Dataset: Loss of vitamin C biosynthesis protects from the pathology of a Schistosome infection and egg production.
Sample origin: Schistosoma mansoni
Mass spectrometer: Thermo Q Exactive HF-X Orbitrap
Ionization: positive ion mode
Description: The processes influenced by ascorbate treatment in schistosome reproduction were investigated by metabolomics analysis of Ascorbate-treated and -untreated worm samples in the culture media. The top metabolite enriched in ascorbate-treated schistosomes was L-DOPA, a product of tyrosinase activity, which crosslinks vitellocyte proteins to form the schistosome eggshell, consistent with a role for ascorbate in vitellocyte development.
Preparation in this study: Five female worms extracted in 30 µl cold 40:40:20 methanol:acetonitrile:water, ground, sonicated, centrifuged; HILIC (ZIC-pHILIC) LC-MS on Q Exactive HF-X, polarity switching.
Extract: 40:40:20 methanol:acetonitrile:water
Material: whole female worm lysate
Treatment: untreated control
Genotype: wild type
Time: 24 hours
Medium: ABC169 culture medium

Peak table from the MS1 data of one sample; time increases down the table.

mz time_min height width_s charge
139.017 9.98 9.5e4 14 -
190.049 9.98 7.8e4 32 -
208.990 9.98 7.6e4 14 -
242.174 9.98 6.7e4 7 -
963.266 9.98 6.4e4 20 -
912.002 9.98 5.8e4 8 -
586.974 10.00 6.1e5 15 1
567.927 10.00 4.1e5 17 -
508.021 10.00 2.9e5 13 -
507.792 10.00 1.8e5 11 -
212.153 10.02 1.8e5 21 -
246.206 10.02 1.7e5 111 -
951.152 10.02 1.3e5 16 -
340.080 10.02 1.1e5 13 -
94.045 10.02 8.5e4 24 -
249.071 10.04 9.8e5 13 -
206.991 10.04 1.3e5 15 -
154.044 10.04 8.0e4 21 -
331.044 10.04 6.6e4 26 -
633.956 10.04 6.5e4 15 -
185.092 10.06 1.4e5 31 -
649.929 10.06 1.2e5 9 -
207.017 10.06 1.1e5 23 -
546.961 10.06 9.6e4 17 -
563.921 10.06 7.7e4 17 -
152.070 10.06 5.4e4 11 -
613.157 10.07 7.7e5 14 1
744.080 10.07 4.3e5 14 1
309.165 10.07 2.5e5 21 -
195.976 10.07 1.7e5 11 -
271.053 10.07 1.3e5 5 -
148.096 10.07 1.0e5 60 -
182.081 10.07 9.0e4 22 -
121.064 10.07 7.7e4 58 -
87.055 10.07 4.8e4 9 -
363.114 10.09 1.6e5 16 -
97.028 10.09 1.5e5 9 -
635.139 10.09 1.1e5 11 -
448.972 10.09 7.9e4 7 -
530.988 10.09 7.2e4 8 -
279.092 10.09 7.0e4 7 -
589.922 10.09 5.2e4 10 -
810.597 10.09 4.8e4 13 -
405.008 10.11 8.3e5 13 1
422.034 10.11 4.6e5 11 -
426.990 10.11 2.8e5 12 -
156.112 10.11 1.7e5 18 -
142.948 10.11 1.3e5 15 -
307.083 10.11 9.8e4 8 -
149.071 10.11 8.2e4 40 -
76.076 10.13 1.9e6 14 -
155.154 10.13 6.7e4 33 -
471.217 10.15 1.5e5 10 -
442.964 10.15 1.1e5 13 -
399.143 10.15 1.0e5 14 -
129.102 10.15 7.5e4 29 -
158.165 10.15 6.1e4 7 -
110.050 10.15 5.3e4 10 -
188.092 10.15 4.3e4 7 -
206.151 10.17 3.0e5 12 -
156.073 10.17 2.3e5 9 -
93.044 10.17 2.3e5 20 -
111.074 10.17 2.1e5 16 -
118.084 10.17 1.7e5 26 -
556.136 10.17 1.2e5 9 -
212.164 10.17 9.1e4 36 -
112.075 10.17 7.6e4 31 -
157.097 10.17 6.3e4 13 -
110.093 10.17 4.6e4 13 -
171.112 10.19 1.5e6 191 -
431.084 10.19 7.9e4 22 -
950.598 10.19 7.5e4 10 -
225.042 10.19 7.3e4 24 -
81.070 10.19 6.7e4 17 -
150.112 10.19 6.5e4 12 -
112.087 10.21 2.1e6 47 1
74.096 10.21 2.1e6 103 -
144.927 10.21 1.8e5 15 -
252.048 10.21 5.2e4 9 -
404.024 10.23 6.5e5 9 -
126.102 10.23 1.5e5 15 -
247.093 10.23 1.3e5 28 -
136.086 10.23 9.3e4 13 -
405.198 10.23 8.4e4 18 -
87.044 10.23 7.3e4 12 -
745.134 10.23 6.2e4 9 -
258.109 10.25 2.6e6 5 -
444.030 10.25 1.5e6 9 1
147.076 10.25 1.5e6 5 -
371.100 10.25 7.0e5 340 -
590.087 10.25 5.9e5 10 1
132.076 10.25 4.6e5 6 -
128.953 10.25 3.1e5 7 -
225.398 10.25 2.9e5 6 -
419.314 10.25 2.4e5 53 -
466.012 10.25 2.4e5 10 -
115.086 10.25 1.6e5 15 -
213.123 10.25 1.6e5 10 -
156.041 10.25 1.6e5 13 -
819.443 10.25 1.5e5 14 -
300.470 10.25 1.4e5 9 -
104.992 10.25 1.2e5 9 -
105.074 10.25 1.2e5 14 -
111.044 10.25 1.1e5 28 -
479.259 10.25 1.1e5 15 -
138.054 10.25 1.1e5 52 -
426.005 10.25 1.0e5 10 -
782.567 10.25 1.0e5 45 -
193.133 10.25 1.0e5 41 -
994.724 10.25 9.4e4 8 -
72.044 10.25 8.8e4 18 -
82.065 10.25 8.8e4 9 -
200.127 10.25 8.7e4 23 -
133.060 10.25 8.3e4 10 -
120.102 10.25 8.0e4 32 -
210.133 10.25 7.7e4 9 -
136.075 10.25 7.6e4 31 -
481.985 10.25 6.5e4 8 -
156.066 10.25 6.5e4 8 -
819.143 10.27 2.2e5 5 -
156.082 10.27 8.9e4 14 -
330.072 10.27 8.8e4 56 -
112.050 10.29 1.2e5 23 -
819.042 10.29 1.1e5 8 -
155.081 10.29 1.1e5 17 -
82.052 10.29 9.1e4 26 -
230.963 10.29 9.0e4 12 -
167.081 10.29 8.1e4 13 -
92.070 10.30 1.8e5 14 -
813.239 10.30 8.7e4 7 -
190.107 10.30 6.3e4 10 -
265.130 10.32 2.4e5 46 -
156.071 10.32 1.5e5 13 -
257.149 10.32 1.1e5 40 -
744.860 10.32 9.5e4 20 -
819.241 10.32 8.3e4 10 -
295.093 10.32 7.2e4 12 -
239.138 10.32 6.7e4 14 -
300.200 10.32 6.4e4 11 -
194.102 10.32 6.1e4 10 -
83.049 10.32 4.9e4 13 -
744.774 10.34 1.7e5 9 -
744.586 10.34 1.3e5 7 -
150.112 10.34 8.4e4 39 -
251.069 10.34 7.0e4 14 -
194.081 10.34 6.6e4 18 -
388.252 10.34 5.2e4 17 -
183.061 10.34 5.0e4 6 -
204.086 10.34 4.4e4 15 -
328.930 10.36 8.8e4 10 -
391.283 10.36 7.0e4 32 -
156.990 10.36 4.7e4 11 -
143.081 10.38 8.2e4 22 -
350.912 10.38 7.1e4 9 -
127.050 10.38 6.2e4 10 -
145.097 10.38 6.2e4 39 -
120.090 10.38 3.6e4 7 -
277.102 10.40 1.1e6 11 1
208.982 10.40 3.7e5 9 -
183.965 10.40 1.2e5 15 -
299.084 10.40 9.4e4 7 -
627.938 10.40 7.3e4 10 -
442.145 10.40 6.1e4 8 -
744.495 10.40 6.0e4 17 -
210.133 10.40 3.7e4 5 -
187.000 10.42 4.5e5 11 -
259.092 10.42 3.4e5 11 -
140.994 10.42 1.5e5 8 -
81.070 10.42 5.2e4 8 -
157.133 10.42 4.3e4 8 -
294.100 10.44 3.3e5 15 -
310.200 10.44 1.7e5 17 -
98.984 10.44 1.5e5 13 -
204.026 10.44 1.0e5 11 -
168.068 10.44 8.9e4 14 -
314.146 10.44 6.9e4 35 -
212.113 10.44 6.6e4 7 -
87.055 10.44 6.4e4 37 -
182.190 10.44 6.1e4 8 -
241.081 10.44 5.7e4 9 -
212.083 10.44 4.3e4 12 -
262.200 10.46 2.4e5 39 -
257.932 10.46 1.3e5 10 -
167.081 10.46 8.7e4 36 -
137.983 10.46 7.7e4 8 -
82.065 10.46 5.8e4 6 -
213.093 10.46 4.8e4 10 -
142.938 10.48 6.4e5 15 -
158.912 10.48 4.4e5 16 -
212.100 10.48 3.4e5 16 -
252.976 10.48 1.1e5 5 -
95.085 10.48 1.1e5 93 -
284.221 10.48 8.2e4 48 -
273.905 10.48 6.4e4 8 -
264.883 10.48 5.4e4 8 -
382.043 10.48 4.3e4 16 -
175.089 10.48 4.2e4 11 -
212.101 10.50 3.6e5 7 -
160.060 10.50 2.2e5 15 -
398.809 10.50 1.8e5 13 -
228.195 10.50 1.7e5 35 -
212.102 10.50 1.7e5 8 -
132.065 10.50 1.7e5 17 -
382.836 10.50 1.1e5 11 -
354.025 10.50 8.7e4 5 -
347.334 10.50 7.9e4 11 -
236.149 10.50 7.9e4 47 -
215.093 10.50 6.8e4 9 -
109.101 10.50 6.2e4 30 -
137.071 10.50 5.5e4 13 -
388.126 10.50 4.5e4 18 -
278.861 10.52 4.9e5 14 -
263.087 10.52 4.7e5 15 -
294.835 10.52 2.1e5 11 -
174.886 10.52 1.8e5 17 -
245.076 10.52 1.4e5 9 -
285.068 10.52 1.1e5 10 -
75.100 10.52 8.7e4 68 -
117.102 10.52 8.0e4 59 -
162.034 10.52 6.9e4 22 -
262.887 10.53 3.2e5 15 -
134.044 10.53 8.7e4 10 -
123.080 10.53 6.6e4 22 -
164.091 10.53 5.8e4 21 -
167.048 10.53 5.7e4 20 -
606.082 10.55 3.8e5 10 1
164.920 10.55 2.5e5 7 -
208.169 10.55 1.8e5 13 -
628.065 10.55 1.3e5 8 -
465.142 10.55 9.2e4 12 -
178.058 10.55 9.1e4 52 -
819.144 10.55 8.2e4 14 -
108.044 10.55 7.0e4 14 -
699.253 10.55 6.8e4 9 -
868.136 10.55 6.4e4 12 -
133.060 10.55 5.1e4 9 -
209.012 10.55 4.1e4 10 -
315.079 10.57 6.1e5 5 -
346.330 10.57 2.6e5 75 -
744.678 10.57 1.1e5 9 -
154.044 10.57 1.0e5 10 -
228.231 10.57 9.4e4 16 -
196.868 10.57 9.2e4 9 -
923.464 10.57 8.0e4 8 -
212.039 10.57 6.8e4 7 -
271.053 10.57 6.7e4 12 -
157.097 10.57 5.8e4 39 -
198.001 10.57 5.7e4 7 -
819.343 10.57 4.9e4 7 -
74.096 10.59 2.2e6 61 -
125.071 10.59 4.4e5 145 -
194.117 10.59 4.0e5 137 -
249.071 10.59 2.3e5 10 -
180.894 10.59 1.9e5 6 -
113.090 10.59 9.1e4 17 -
87.044 10.59 8.2e4 30 -
909.933 10.59 8.2e4 9 -
584.354 10.59 6.4e4 17 -
127.050 10.59 5.8e4 24 -
93.044 10.61 1.5e5 40 -
158.081 10.61 1.2e5 20 -
136.075 10.61 6.4e4 12 -
166.107 10.63 3.8e4 8 -
128.953 10.65 2.2e5 20 -
156.080 10.69 2.4e5 16 -
156.082 10.69 8.9e4 9 -
183.061 10.69 5.8e4 6 -
155.154 10.69 5.4e4 13 -
203.060 10.69 5.1e4 12 -
156.081 10.71 1.6e5 23 -
819.045 10.71 9.4e4 12 -
158.922 10.71 7.8e4 7 -
331.044 10.71 7.6e4 30 -
314.986 10.71 7.3e4 13 -
142.948 10.71 7.1e4 14 -
81.070 10.71 6.1e4 24 -
74.060 10.71 5.0e4 10 -
256.175 10.71 4.4e4 14 -
157.080 10.73 1.2e6 73 -
98.984 10.73 2.5e5 13 -
156.113 10.73 1.7e5 15 -
279.092 10.73 8.6e4 22 -
129.102 10.73 8.0e4 37 -
354.284 10.73 7.9e4 32 -
110.092 10.73 4.5e4 10 -
259.020 10.75 8.0e5 13 1
299.013 10.75 2.4e5 14 -
195.112 10.75 1.7e5 43 -
193.001 10.75 1.2e5 84 -
294.057 10.75 1.0e5 8 -
82.065 10.75 8.1e4 21 -
267.128 10.75 7.9e4 24 -
140.010 10.75 7.2e4 10 -
571.238 10.75 6.5e4 10 -
198.000 10.75 6.5e4 15 -
213.015 10.75 5.8e4 8 -
746.585 10.75 5.6e4 8 -
124.087 10.76 3.2e5 41 -
277.031 10.76 2.6e5 10 -
487.993 10.76 2.3e5 13 -
507.025 10.76 1.1e5 9 -
654.059 10.76 9.6e4 14 -
149.070 10.76 8.3e4 8 -
255.158 10.76 8.1e4 45 -
107.060 10.76 8.0e4 22 -
85.028 10.76 6.4e4 8 -
562.341 10.76 4.8e4 16 -
322.077 10.76 4.1e4 12 -
509.976 10.78 7.9e4 8 -
336.969 10.78 7.4e4 13 -
818.948 10.78 7.3e4 8 -
313.174 10.78 7.3e4 16 -
94.065 10.78 5.3e4 8 -
466.012 10.80 7.0e5 13 1
152.056 10.80 3.8e5 10 -
481.986 10.80 2.2e5 13 -
503.967 10.80 1.5e5 10 -
247.093 10.80 4.7e4 8 -
634.450 10.80 4.6e4 10 -
300.200 10.80 4.1e4 13 -
190.163 10.82 2.6e5 14 -
315.079 10.82 2.3e5 14 -
156.073 10.82 1.7e5 29 -
320.995 10.82 8.1e4 20 -
151.096 10.82 7.9e4 10 -
128.081 10.82 6.1e4 16 -
130.086 10.84 2.6e5 22 -
104.992 10.84 1.1e5 26 -
331.043 10.84 6.1e4 7 -
194.081 10.84 5.7e4 15 -
547.970 10.86 3.4e5 11 1
506.944 10.86 2.6e5 11 -
528.925 10.86 9.7e4 9 -
403.178 10.86 7.4e4 21 -
502.000 10.88 4.4e5 11 -
714.810 10.88 1.4e5 7 -
109.028 10.88 9.1e4 10 -
375.936 10.88 7.8e4 10 -
923.529 10.88 7.6e4 10 -
465.143 10.88 6.5e4 11 -
509.005 10.88 4.6e4 8 -
484.974 10.90 1.6e6 10 1
506.956 10.90 2.5e5 13 -
522.929 10.90 9.9e4 9 -
97.028 10.90 7.6e4 21 -
306.074 10.90 7.2e4 10 -
239.138 10.90 7.1e4 7 -
391.283 10.90 6.0e4 7 -
293.097 10.90 4.9e4 13 -
779.700 10.92 1.1e5 21 -
130.159 10.92 9.9e4 32 -
528.938 10.92 7.8e4 10 -
544.913 10.92 7.2e4 8 -
563.947 10.92 6.5e4 6 -
388.126 10.92 5.8e4 6 -
81.033 10.92 5.0e4 14 -
181.028 10.94 7.3e5 23 -
140.001 10.94 1.2e5 26 -
206.077 10.94 9.6e4 17 -
152.070 10.94 9.1e4 40 -
240.011 10.94 7.0e4 28 -
297.006 10.96 1.0e5 16 -
820.749 10.96 1.0e5 13 -
167.048 10.96 1.0e5 22 -
230.989 10.96 1.0e5 11 -
114.073 10.96 9.5e4 104 -
505.959 10.96 9.4e4 13 -
183.061 10.96 6.6e4 13 -
421.171 10.96 5.2e4 15 -
236.997 10.98 4.8e5 14 -
316.050 10.98 1.9e5 15 -
275.024 10.98 1.4e5 13 -
256.030 10.98 1.3e5 9 -
429.011 10.98 4.7e4 9 -
70.065 10.99 8.5e5 23 -
215.016 10.99 5.9e5 9 -
274.953 10.99 9.8e4 15 -
120.081 10.99 8.0e4 14 -
310.007 10.99 7.7e4 5 -
72.044 10.99 7.5e4 32 -
779.785 10.99 7.3e4 11 -
331.006 10.99 6.9e4 16 -
107.060 10.99 6.3e4 7 -
483.990 11.01 6.1e5 10 -
297.055 11.01 1.4e5 13 -
214.098 11.01 8.8e4 20 -
296.169 11.01 8.5e4 17 -
820.913 11.01 8.3e4 13 -
199.038 11.01 8.2e4 23 -
505.972 11.01 8.2e4 9 -
115.086 11.03 1.6e6 16 -
252.971 11.03 3.8e5 11 -
225.401 11.03 1.1e5 40 -
354.284 11.03 7.5e4 7 -
166.051 11.03 7.2e4 13 -
356.944 11.03 5.4e4 13 -
243.026 11.05 1.9e5 13 -
70.066 11.05 1.4e5 8 -
857.267 11.05 1.2e5 25 -
258.979 11.05 8.4e4 20 -
